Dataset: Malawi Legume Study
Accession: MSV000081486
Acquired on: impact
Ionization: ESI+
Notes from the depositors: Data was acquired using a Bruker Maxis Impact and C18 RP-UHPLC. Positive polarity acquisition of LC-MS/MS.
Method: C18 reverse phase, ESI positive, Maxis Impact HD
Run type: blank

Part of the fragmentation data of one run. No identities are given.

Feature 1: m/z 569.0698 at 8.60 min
strong (>30%): 567.3912 549.8907 425.7527 421.3831 400.8268 371.7947 327.2138 302.7017 295.8853 282.2812 273.1779 268.3064 255.1393 244.1651 233.1736 232.0717 227.9630 226.9532 215.1490 213.9834 197.1180 186.1227 175.1329 158.9624 118.0947 117.0895 81.0297 80.9431

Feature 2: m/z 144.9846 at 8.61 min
strong (>30%): 121.9663
medium (5-30%): 144.9829 131.9599 123.9638 104.0460
weak (<5%): 143.1249 122.9635 102.0628

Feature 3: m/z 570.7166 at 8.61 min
strong (>30%): 570.7202
medium (5-30%): 568.8625 568.5369 567.8723 503.3483 457.7961 448.2996 427.7429 365.2547 336.9252 331.7328 233.1729 215.1457 186.1216 184.8869 175.1331 170.0448 117.0897
weak (<5%): 545.3712 533.8055 467.8244 383.2217 331.1987 255.1650 244.1695 226.9476 193.0079 155.0194

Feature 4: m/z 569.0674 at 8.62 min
strong (>30%): 552.5379 503.1800 404.9766 400.2303 389.2439 311.3203 305.8802 267.0247 264.2826 233.1715 226.9572 186.1246 184.8912 176.1421 148.0093 117.0902
medium (5-30%): 567.3581 432.9431 389.9047 323.9130 313.0815 311.8719 285.8159 267.8341 228.1330 215.1529

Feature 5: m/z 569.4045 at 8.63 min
strong (>30%): 311.8888 302.2036 291.2131 273.1900 200.9586 186.1292 175.1358 117.0932 81.0318
medium (5-30%): 564.3891 547.3610 547.0999 545.3578 516.8288 493.7646 458.3835 422.2954 389.9088 389.2526 267.1816 245.1638 233.1774 226.9497 192.0086 184.8889 157.1050 99.1163 81.0169

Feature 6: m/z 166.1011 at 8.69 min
strong (>30%): 166.0975 124.0872
medium (5-30%): 148.0886 125.0835
weak (<5%): 139.0900 126.0633 124.0636 123.0777 107.0609 84.0629 84.0423 83.0579 78.0361

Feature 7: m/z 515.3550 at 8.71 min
strong (>30%): 515.3612
medium (5-30%): 512.4047 473.0244 460.4397 447.2444 348.9144 330.8552 320.8593 312.9712 298.2003 290.8399 290.1332 271.0861 256.1612 252.8786 244.8472 244.7966 226.9552 195.9668 184.8846 177.1129 177.0888 162.9053 152.0086 151.0136 147.0666 137.0617 81.0426

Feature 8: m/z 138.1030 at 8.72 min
strong (>30%): 138.1042
medium (5-30%): 121.0762 121.0426 119.0589 116.9770 97.0743

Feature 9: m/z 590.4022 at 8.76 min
strong (>30%): 590.4017 588.5519 587.5466
medium (5-30%): 588.7737 588.3799 310.3087 302.1487 273.1780 258.9009 252.8768 244.1664 233.1747 195.9707 117.0887
weak (<5%): 587.4559 587.4231 583.4029 583.0523 456.9886 456.8452 447.2855 350.2250 280.9192 254.1442 215.1454 186.1215 175.1413

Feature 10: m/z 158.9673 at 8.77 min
strong (>30%): 90.9759
medium (5-30%): 117.9578
weak (<5%): 132.9884 92.9808

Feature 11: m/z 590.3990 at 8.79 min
strong (>30%): 590.4042 588.5539 587.5498
medium (5-30%): 588.8910 588.3940 587.4700 267.1706 244.1670 215.1483 186.1249 175.1330 117.0903 81.0296
weak (<5%): 588.4809 587.4276 583.0729 563.3702 520.9537 389.2732 332.2310 302.7117 291.2183 282.2068 273.1816 233.1731 195.9753 187.1378 90.9758

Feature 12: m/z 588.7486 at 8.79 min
strong (>30%): 586.4742 585.9051 585.0253 574.2422 564.3927 503.3063 389.2409 376.1375 320.8621 313.1999 287.1907 284.8723 248.1678 233.1759 202.1008 186.1249 184.8877 168.0419 166.0879 117.0877 81.0289

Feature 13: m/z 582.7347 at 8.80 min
strong (>30%): 579.8889 515.3467 447.3041 408.1006 399.9281 371.2497 331.2149 273.6986 247.8188 186.1214 184.8908 175.1290 117.0931 81.0303
medium (5-30%): 580.4663 470.3094 387.2356 372.7012 356.1323 286.1707 283.2654 252.8773 251.1939 240.8336 187.1296 156.0114 145.0827 87.0419

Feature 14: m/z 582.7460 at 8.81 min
strong (>30%): 580.2034 579.9071 468.3207 263.9656 247.8320 228.8182 195.9731 186.1243 184.8875 175.1348
medium (5-30%): 530.3560 514.6970 496.3210 488.3217 389.2628 383.2766 359.3641 354.4242 352.8112 276.8802 203.1284 185.8858 176.1366 149.9899 126.0253 117.0894 100.0884 81.0314

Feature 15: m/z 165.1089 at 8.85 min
strong (>30%): 124.0870
medium (5-30%): 149.0922 148.0874 137.0728 83.0575
weak (<5%): 147.0928 147.0484 125.0907 124.0602 112.0549 110.0635 107.0606 97.0773 84.0327 80.9459 79.0522

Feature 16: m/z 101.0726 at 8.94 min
strong (>30%): 101.0705
medium (5-30%): 83.0843
weak (<5%): 90.9463

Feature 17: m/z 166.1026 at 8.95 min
strong (>30%): 124.0865
medium (5-30%): 148.0840 125.0896
weak (<5%): 151.0912 149.0950 149.0702 142.0686 138.0672 126.0874 122.0846 91.0262 84.0457 83.0616

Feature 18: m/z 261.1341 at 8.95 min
strong (>30%): 245.1495 219.0863 191.1308 180.0370 163.1121 159.9717 158.9661 146.0838 135.0555 90.9715

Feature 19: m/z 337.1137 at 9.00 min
strong (>30%): 335.1559 321.1527 309.1602 224.1496 214.1209 169.0361 167.0664 152.0175 89.0008
medium (5-30%): 277.1093 192.1015 180.1136 174.1245 149.0719 107.0565

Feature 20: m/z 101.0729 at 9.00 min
strong (>30%): 101.0701
medium (5-30%): 100.1126
weak (<5%): 101.0421 100.0735

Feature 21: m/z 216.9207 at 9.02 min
strong (>30%): 90.9760 80.9468
medium (5-30%): 189.0965 185.0964 177.1394 174.9370 160.0904 137.0518 134.0748 87.9790

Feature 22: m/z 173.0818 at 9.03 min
strong (>30%): 173.0808
medium (5-30%): 130.0606 113.0322 95.0860

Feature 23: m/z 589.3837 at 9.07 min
strong (>30%): 587.5497
medium (5-30%): 589.3842 587.4674 216.9190 87.0437
weak (<5%): 587.2776 586.5731 550.9694 548.9766 544.9803 496.8942 494.9012 487.2527 446.7105 423.2420 368.9521 358.8416 353.8081 321.9199 319.1108 310.3050 240.9838 226.9642 213.9847 200.1267 193.0747 169.0393 81.0274

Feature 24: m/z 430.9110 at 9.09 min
strong (>30%): 429.2803 428.3039 226.9510 158.9624
medium (5-30%): 429.2362 428.1721 388.9770 385.9037 368.7852 346.0922 320.8657 305.9101 287.0187 263.1321 258.0373 250.8577 245.2532 241.1050 237.1085 232.0317 219.1393 184.8877 171.0357 169.0940 169.0340 159.9713 135.0393 90.9758

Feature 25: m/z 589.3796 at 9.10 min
strong (>30%): 587.5504
medium (5-30%): 589.3788
weak (<5%): 587.4641 587.2613 582.8870 545.1759 496.8987 494.8936 443.2064 368.9445 352.9617 330.9682 323.9137 317.7107 310.3108 299.3174 295.8630 254.0489 233.0852 233.0348 226.9486 211.0414 205.1047 200.1200 184.8949 175.1284 154.0628 99.0516

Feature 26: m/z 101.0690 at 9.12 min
strong (>30%): 101.0713
medium (5-30%): 83.0850

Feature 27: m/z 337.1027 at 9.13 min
strong (>30%): 337.1058
medium (5-30%): 271.1117 169.0349 82.9417
weak (<5%): 335.2157 335.1930 335.1484 295.2894 293.1219 270.2853 269.1373 269.0123 256.1353 229.1083 223.0964 208.9621 198.0833 196.0163 175.0351 153.0936 152.0113 141.0560 137.0540

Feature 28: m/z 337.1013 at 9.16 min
strong (>30%): 337.1060
medium (5-30%): 169.0329
weak (<5%): 335.1438 298.0310 295.9732 277.1518 270.9488 269.8634 255.1375 253.8739 223.0608 216.1138 214.1249 214.0965 203.0638 202.0227 158.9668 123.0790 85.0987

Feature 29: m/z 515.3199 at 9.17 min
strong (>30%): 512.5237 425.8656 425.8159 402.7364 399.9631 399.9254 398.2133 391.3383 362.8156 343.0081 339.8839 331.9407 319.0902 295.9009 252.8820 246.9465 235.9643 233.0212 195.9763 190.0278 184.8916 166.1313 158.9617 140.9746 140.9065 140.0709 95.0444 87.0430

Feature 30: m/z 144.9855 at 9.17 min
strong (>30%): 121.9659
medium (5-30%): 144.9830 131.9617 123.9657
weak (<5%): 104.0415 103.9570 101.0717 85.0378
